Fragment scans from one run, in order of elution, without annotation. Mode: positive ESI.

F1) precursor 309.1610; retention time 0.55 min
strong (>30%): 275.0912 181.0508 225.0767 231.0661
medium (5-30%): 129.0255 260.0664 275.0540 276.0972 220.0365 232.0663 226.0796 173.0513 180.0852 214.0650 182.0517 242.0579 307.1649 269.0835

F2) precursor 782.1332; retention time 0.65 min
strong (>30%): 144.0801
medium (5-30%): 622.0290 145.0828 161.1073
weak (<5%): 623.0203 540.0115 162.1117 143.0735

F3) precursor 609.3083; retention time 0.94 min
strong (>30%): 609.3091 303.0492
medium (5-30%): 304.0525

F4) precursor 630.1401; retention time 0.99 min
strong (>30%): 331.0998 303.0495
medium (5-30%): 325.0341 219.0177 304.0543 503.0514 395.0280 324.0181 485.0438 377.0230 159.0001 237.0287 332.1071 340.9907 177.0069 179.0125 419.0238 245.0371

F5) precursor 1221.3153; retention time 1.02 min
strong (>30%): 303.0491
medium (5-30%): 465.1063 304.0547 633.1448
weak (<5%): 305.0557 129.0536 147.0606 634.1360 694.1342

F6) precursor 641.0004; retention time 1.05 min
strong (>30%): 602.0261
medium (5-30%): 603.0294 582.0281 517.9994 540.0093 393.9704 562.0106 622.0384 640.9930 630.9938 638.2741 497.2651 248.9792 371.9730 456.0025 619.9527 601.9462 363.1107

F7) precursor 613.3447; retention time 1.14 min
strong (>30%): 613.3401
medium (5-30%): 303.0488 304.0587
weak (<5%): 394.9136

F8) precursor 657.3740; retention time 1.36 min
strong (>30%): 657.3680
weak (<5%): 324.1050 334.9306

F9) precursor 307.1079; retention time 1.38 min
strong (>30%): 261.1016 262.1013
medium (5-30%): 307.1118 167.0581 261.0229

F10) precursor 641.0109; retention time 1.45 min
strong (>30%): 602.0237
medium (5-30%): 582.0145 603.0278 518.0005 539.9900 542.0034 617.9733 622.0152 309.9489 562.0121 520.0079 619.9742
weak (<5%): 604.0323 637.9939 538.0006 227.9054 324.1682 521.9915

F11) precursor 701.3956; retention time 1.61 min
strong (>30%): 701.3956
medium (5-30%): 644.0110 622.0201 602.0227 529.2534 302.0199 282.0831

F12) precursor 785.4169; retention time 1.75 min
strong (>30%): 785.4093
medium (5-30%): 331.0863 622.0363 482.0547 163.0356 742.0455

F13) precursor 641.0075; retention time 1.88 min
strong (>30%): 602.0186
medium (5-30%): 582.0229 603.0251 540.0029 562.0119 518.0076 637.9768 601.9336 622.0226 538.0189 268.9876 455.9879 265.0611
weak (<5%): 268.9256

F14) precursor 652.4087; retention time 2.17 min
strong (>30%): 592.3851 652.4084 593.3846 255.2095 574.3738
medium (5-30%): 545.3451 435.2702 634.3882 161.1314 147.1173 256.2170 594.3967 635.3911 436.2726 575.4006 161.0989 165.0898 273.2199

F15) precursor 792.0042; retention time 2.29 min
strong (>30%): 263.1370 110.0703
medium (5-30%): 264.1431 464.2203 213.0854 155.0833 729.9315 310.1349 395.1659 577.2747 527.7339 443.2109 235.1179 421.1904 492.2233 655.2864 444.2037 383.1901

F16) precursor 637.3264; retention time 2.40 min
strong (>30%): 344.1725 343.1631
medium (5-30%): 345.1774 637.3238 602.0222 469.2538 512.2304
weak (<5%): 470.2526 346.1780 514.2555 471.2636 337.2069 634.3502 379.1255 352.9462 468.2503 169.0213 370.0453

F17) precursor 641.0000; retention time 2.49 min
strong (>30%): 602.0238
medium (5-30%): 603.0221 325.1039 582.0068 201.0561 351.0894 562.0158 518.0023 455.9930 622.0109 323.0912 206.9727 168.0038 501.9738
weak (<5%): 371.2202 299.9844 518.9990 136.0815

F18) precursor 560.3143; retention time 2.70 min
strong (>30%): 527.7650 528.2690 457.2058 149.0968
medium (5-30%): 416.3511 161.1312 457.7107 557.7786 518.7629 414.3385 255.2106 558.2858 114.0908 277.0070 163.1103 273.2231 513.2484 275.9922

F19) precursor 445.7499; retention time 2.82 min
strong (>30%): 430.3315
medium (5-30%): 398.3419 428.3156 445.7452 431.3328 273.2205 255.2091 128.0694 161.1296 399.3397 429.3156
weak (<5%): 156.1015 383.2940 430.2390 147.1116 140.1060 173.1290 412.3195

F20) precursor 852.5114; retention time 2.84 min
strong (>30%): 852.5081
medium (5-30%): 850.4927

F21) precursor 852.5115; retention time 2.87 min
strong (>30%): 852.5087
weak (<5%): 850.4916

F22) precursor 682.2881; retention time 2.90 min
strong (>30%): 221.0804 207.0653
medium (5-30%): 147.0440 222.0856 179.0703 177.0533 623.2112
weak (<5%): 208.0690 682.2880 624.2222 175.0371 223.0877 119.0508 145.0270 180.0777 225.0743 403.1226 404.1418

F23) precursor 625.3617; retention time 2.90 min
strong (>30%): 622.0290 623.0328
medium (5-30%): 540.0068 477.9905 558.0164
weak (<5%): 541.0083 475.9945 393.9702 468.2495 455.9882 413.9777 415.9728 331.9533 593.3340 351.9593 344.1749 478.9923 289.9448

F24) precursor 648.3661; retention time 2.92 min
strong (>30%): 648.3660
medium (5-30%): 133.0842 177.1124 144.0761
weak (<5%): 283.1730 645.8627 178.1152 221.1393 89.0584 645.3669 166.0946 448.1669 518.2463 523.2776 622.0306 645.2701 522.2612 145.0781

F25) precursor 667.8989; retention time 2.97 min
strong (>30%): 508.2101 177.1130 133.0844 622.0290 633.2841 401.1364 221.1357 634.3063 283.1763
medium (5-30%): 89.0597 144.0782 595.3361 166.0936 178.1169 470.2621 347.1628 526.2213 602.0188

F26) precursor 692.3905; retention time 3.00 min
strong (>30%): 692.3884
medium (5-30%): 133.0855
weak (<5%): 177.1127 689.8765 221.1402 689.3844 144.0790 690.3827 89.0560 602.0306 166.0889 283.1766 540.0065 622.0323 657.3719 435.2131 582.0097 331.1731

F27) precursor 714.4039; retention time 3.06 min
strong (>30%): 714.4014
medium (5-30%): 177.1101 133.0847
weak (<5%): 711.3889 711.8969 221.1397 188.1061 283.1738 210.1170 89.0576 144.0756 712.4101 701.3934 479.2599 166.0885 657.3669 251.0911 699.3851

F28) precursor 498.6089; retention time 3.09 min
strong (>30%): 498.6088 133.0872 177.1124 496.9387 496.6045 218.0981 277.0973 251.0823 233.0707 144.0771
medium (5-30%): 207.0555 240.1120 221.1382 481.2665 199.0957 181.0388 138.0317 147.0359

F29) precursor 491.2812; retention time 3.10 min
strong (>30%): 133.0851 177.1108 221.1393
medium (5-30%): 474.3595 251.0813 207.0526 89.0581 481.2664 144.0756 174.0714 393.2113 199.0941 283.1772 331.1717 317.2505 303.1093 479.2419 437.2308

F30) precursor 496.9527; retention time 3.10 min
strong (>30%): 251.0811 177.1126 133.0842 207.0547 277.0974 196.0846 221.1399 283.1765
medium (5-30%): 287.1516 398.3397 218.1002 233.0731 89.0590 365.1497 174.0745 181.0384 321.1186 479.2300

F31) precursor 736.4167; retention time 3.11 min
strong (>30%): 736.4160
medium (5-30%): 133.0847 177.1110 283.1730 188.1060
weak (<5%): 221.1405 175.0973 89.0588 733.4052 239.1460 166.0897 199.1003 144.0771 507.2774 178.1189 733.3226 245.0891 734.4117

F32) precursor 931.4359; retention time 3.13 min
strong (>30%): 931.4359 639.3411 293.1856 222.1126 621.3289 219.1514 291.1716
medium (5-30%): 640.3482 293.1039 622.3272 147.0423 457.2757 294.1901 641.3486 439.2630 294.1033 603.3156 622.0367

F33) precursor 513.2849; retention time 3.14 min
strong (>30%): 513.2828 133.0861 177.1114 511.6124 511.2798
medium (5-30%): 251.0810 277.0993 166.0897 221.1367 207.0509 287.1473 321.1238 233.0689 218.1006 174.0748 188.1041 89.0604 232.1350

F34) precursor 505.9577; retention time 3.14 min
strong (>30%): 177.1120 133.0841
medium (5-30%): 89.0586 221.1391 199.0959 152.0577 283.1797 251.0806 207.0567 375.1975 419.2282 144.0737 188.1012 481.2584 277.0973 391.1956 243.1176 175.0990

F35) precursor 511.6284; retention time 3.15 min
strong (>30%): 133.0857 177.1136 251.0838 144.0778 89.0575
medium (5-30%): 321.1212 435.2175 233.0701 207.0554 218.1004 221.1383 160.0463 195.1053 277.0909 391.1931 196.0860 188.0988 481.2646

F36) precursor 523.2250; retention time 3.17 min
strong (>30%): 177.1123 133.0845 294.1136 400.1531 221.1400 236.1061 89.0579 107.0485 277.0965
medium (5-30%): 144.0767 188.0692 196.0864 251.0791 481.2578 375.1981 174.0749 188.0984 166.0917

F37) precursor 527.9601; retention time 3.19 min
strong (>30%): 527.9573 133.0854 177.1112 525.9517 251.0803
medium (5-30%): 526.2906 144.0784 277.0953 207.0552 221.1384 166.0910 233.0701 174.0730 188.1016 197.0829 232.1289 284.1400 89.0573

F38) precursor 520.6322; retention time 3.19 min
strong (>30%): 177.1118 133.0850 221.1372
medium (5-30%): 89.0582 283.1760 196.0863 134.0897 175.0923 287.1465 437.2346 251.0800 349.1937 144.0777 166.0864 87.0416 236.1046 393.2118 481.2617

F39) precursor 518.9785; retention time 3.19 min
strong (>30%): 133.0865 177.1136
medium (5-30%): 166.0905 89.0555 221.1381 283.1716 251.0820 287.1465 144.0768 196.0875 419.2220 479.2434 233.0719 277.0959 239.1486 481.2579 435.2279 507.2805

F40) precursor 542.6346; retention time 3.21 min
strong (>30%): 542.6311 540.9607
medium (5-30%): 133.0846 540.6268 177.1108 188.1014 210.1188 277.0943 283.1768 166.0891 251.0800 144.0765 221.1370 525.2874 207.0520 147.0397 233.0716 218.1033

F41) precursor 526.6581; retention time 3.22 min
strong (>30%): 133.0848 177.1127
medium (5-30%): 89.0584 437.2367 481.2633 221.1399 393.2083 102.0658 349.1843 87.0435 124.0801 482.2705 283.1762 239.1458 166.0903 435.2148 199.0914 90.0620

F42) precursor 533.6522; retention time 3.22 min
strong (>30%): 133.0844 177.1115
medium (5-30%): 89.0588 221.1388 283.1720 144.0762 525.2854 437.2353 199.0951 391.1915 174.0741 251.0750 393.2148 188.1023 481.2644 239.1474 435.2176 479.2446

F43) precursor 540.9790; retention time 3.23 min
strong (>30%): 133.0847 177.1106 221.1402 277.0954 251.0827 144.0765 89.0596
medium (5-30%): 196.0885 188.0999 207.0540 166.0916 181.0380 239.1476 525.2802 419.2269 303.1096 218.0985 497.2350

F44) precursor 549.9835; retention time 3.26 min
strong (>30%): 133.0838 177.1122 221.1400
medium (5-30%): 283.1749 144.0766 89.0576 525.2895 188.1047 174.0722 349.1829 331.1735 166.0905 435.2186 287.1456 391.1983 437.2383 393.2153 196.0869

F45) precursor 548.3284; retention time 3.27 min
strong (>30%): 133.0839 177.1104
medium (5-30%): 89.0576 221.1335 331.1695 283.1745 144.0748 287.1458 299.1967 298.1644 166.0898 277.0959 175.0942 188.1010 199.0907 422.2372 210.1082 124.0790

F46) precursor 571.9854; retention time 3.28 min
strong (>30%): 571.9832
medium (5-30%): 177.1098 133.0848 569.9780 570.3076 144.0770 188.1029 221.1373 166.0906 283.1772 232.1291 210.1115 569.3159 251.0776 89.0586 551.3018
weak (<5%): 391.1891 525.2882

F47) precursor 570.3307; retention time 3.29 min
strong (>30%): 177.1116 133.0838 210.1172 188.1015
medium (5-30%): 221.1373 144.0762 166.0887 283.1751 277.0903 331.1708 89.0593 175.0920 507.2858 218.0978 199.0943

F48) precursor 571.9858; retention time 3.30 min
strong (>30%): 571.9825 177.1106 133.0847
medium (5-30%): 569.9753 570.3119 144.0766 188.1041 210.1161 166.0919 89.0586 251.0787 221.1380 233.0664 207.0526 283.1813 277.1003 321.1275 435.2155

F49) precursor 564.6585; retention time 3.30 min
strong (>30%): 133.0842 177.1111 221.1370
medium (5-30%): 89.0593 144.0742 283.1690 422.2379 315.1671 287.1505 525.2875 166.0888 437.2366 188.1026 178.1154 331.1719 199.0906 243.1206 134.0872

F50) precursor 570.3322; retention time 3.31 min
strong (>30%): 177.1122 133.0845 89.0597 251.0802
medium (5-30%): 188.1013 221.1376 210.1171 144.0775 525.2841 166.0902 283.1701 178.1159 277.0974 349.1810 481.2621 393.2096 134.0858 207.0533

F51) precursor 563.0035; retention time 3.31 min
strong (>30%): 133.0844 177.1104
medium (5-30%): 315.1709 221.1369 89.0589 422.2421 174.0709 178.1158 144.0768 175.0911 124.0790 251.0819 87.0420 316.1852 131.0687 199.0900 283.1784 239.1491

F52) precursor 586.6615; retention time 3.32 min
strong (>30%): 586.6561
medium (5-30%): 133.0846 177.1117 584.9861 584.6484 144.0754 558.0130 188.1036 232.1272 210.1173 283.1767 221.1377 166.0876
weak (<5%): 277.0942 569.3123 89.0581 251.0797 207.0515

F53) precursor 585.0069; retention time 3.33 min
strong (>30%): 133.0848 177.1104 188.1016 166.0890 558.0124 221.1386 144.0763
medium (5-30%): 89.0593 232.1289 283.1763 174.0690 331.1718 210.1122 507.2778 525.2779 277.0921 391.1909 239.1498

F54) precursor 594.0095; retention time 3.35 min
strong (>30%): 300.1817 133.0845 177.1108 299.1695
medium (5-30%): 283.1779 425.2635 221.1361 301.1848 468.2409 89.0583 345.1820 188.0999 393.2076 243.1188 569.3129 285.1582 479.2408 309.1871

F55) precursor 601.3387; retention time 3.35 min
strong (>30%): 601.3349 133.0846
medium (5-30%): 177.1102 599.3230 599.6609 188.1029 166.0893 144.0744 221.1376 283.1750 210.1151 232.1296 89.0575 207.0535 337.2061 175.0971 481.2725 182.0585

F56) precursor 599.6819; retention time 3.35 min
strong (>30%): 133.0840 177.1113 221.1362 188.1021 144.0757
medium (5-30%): 283.1753 210.1148 166.0891 89.0578 232.1278 331.1744 175.0916 337.1995 523.2756

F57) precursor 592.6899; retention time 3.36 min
strong (>30%): 177.1104 133.0845 144.0761
medium (5-30%): 89.0575 221.1372 188.1032 300.1792 166.0853 199.0941 283.1779 210.1178 569.3150 525.2864 239.1484 178.1137 347.1659 481.2556 435.2140

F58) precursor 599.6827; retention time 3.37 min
strong (>30%): 177.1103 133.0835 166.0896 144.0775 188.1023 331.1678
medium (5-30%): 283.1777 221.1372 210.1186 239.1464 251.0773 393.2078 89.0565 525.2820 131.0584 196.0833 178.1138 199.0877

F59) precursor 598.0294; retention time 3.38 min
strong (>30%): 177.1106 133.0839
medium (5-30%): 89.0575 221.1351 144.0777 283.1718 166.0859 470.2757 419.2202 175.0960 207.0519 569.3171 595.3363 393.2063 178.1120 189.0409 347.1696 131.0663

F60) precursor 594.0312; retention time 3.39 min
strong (>30%): 133.0834 89.0584 177.1092
medium (5-30%): 283.1711 102.0681 239.1465 221.1400 470.2631 111.0715 117.0897 124.0793 180.0988 115.0747 134.0854
weak (<5%): 175.0939 87.0428 146.0930 144.0759

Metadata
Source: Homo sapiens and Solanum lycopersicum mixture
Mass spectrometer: maXis
Extract: 70/30 methanol/water, SPE Oasis HLB
Serum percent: 40
Material: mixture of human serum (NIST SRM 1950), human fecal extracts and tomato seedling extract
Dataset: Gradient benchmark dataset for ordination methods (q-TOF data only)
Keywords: Non targeted LC-MS/MS, metabolomics, Benchmarking dataset, Gradient benchmarking dataset, Pyramid benchmarking dataset
Repository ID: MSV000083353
